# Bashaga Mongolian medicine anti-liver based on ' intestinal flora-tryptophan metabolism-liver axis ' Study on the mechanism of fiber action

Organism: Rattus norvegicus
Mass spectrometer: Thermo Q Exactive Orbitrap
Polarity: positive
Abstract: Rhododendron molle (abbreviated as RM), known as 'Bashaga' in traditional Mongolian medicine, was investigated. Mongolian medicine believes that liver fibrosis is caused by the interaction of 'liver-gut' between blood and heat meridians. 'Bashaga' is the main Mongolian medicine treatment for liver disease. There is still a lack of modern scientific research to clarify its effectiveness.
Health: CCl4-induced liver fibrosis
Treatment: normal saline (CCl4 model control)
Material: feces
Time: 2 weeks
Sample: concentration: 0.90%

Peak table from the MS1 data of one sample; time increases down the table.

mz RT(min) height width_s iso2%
437.3240 11.57 5.8e6 6 -
525.3767 11.57 4.6e6 6 -
520.4213 11.57 3.9e6 6 -
617.4753 11.57 3.5e6 9 -
564.4474 11.57 3.2e6 9 -
476.3951 11.57 2.7e6 6 -
459.3472 11.64 1.1e7 9 7
425.3780 11.68 4.3e6 9 -
141.9836 11.71 5.8e6 17 -
433.2851 11.75 3.4e7 6 -
432.2777 11.75 7.5e6 6 -
417.2543 11.75 4.1e6 6 -
107.9673 11.75 2.7e6 62 -
409.3467 11.78 8.5e6 8 -
427.3574 11.78 2.7e6 8 -
284.2950 11.85 4.3e7 6 -
144.9824 11.85 8.0e6 56 -
112.0184 11.85 7.1e6 17 -
110.0205 11.89 1.2e7 9 -
407.3676 11.89 6.7e6 9 -
465.3709 11.89 5.0e6 6 6
112.0184 11.96 9.5e6 9 -
310.3105 12.07 2.7e6 9 -
144.9823 12.14 6.8e6 36 -
141.9836 12.18 8.7e6 49 -
107.9673 12.25 3.6e6 45 -
463.3551 12.28 3.0e6 13 -
110.0205 12.32 6.1e6 38 -
112.0184 12.35 1.1e7 36 -
605.4751 12.35 9.0e6 9 9
583.4932 12.35 5.3e6 6 -
326.3419 12.35 2.6e6 6 -
427.3572 12.39 1.1e7 8 -
445.3678 12.39 9.4e6 15 12
553.3898 12.39 2.5e6 11 -
468.3575 12.39 2.4e6 8 -
111.5223 12.39 2.4e6 26 -
201.9758 12.46 2.9e6 51 -
310.3106 12.50 2.4e6 9 -
200.2278 12.60 2.5e6 51 -
393.2976 12.64 2.6e7 9 -
144.9823 12.64 7.1e6 11 -
437.3393 12.64 4.7e6 9 -
415.3572 12.64 3.6e6 11 -
371.3159 12.64 3.5e6 9 -
397.3469 12.64 3.0e6 9 -
425.3779 12.75 4.5e6 9 -
465.3708 12.75 4.0e6 9 -
584.2632 12.75 2.4e6 6 -
585.2692 12.75 2.3e6 6 -
102.0919 12.89 3.6e6 169 -
437.3393 12.92 2.7e6 6 -
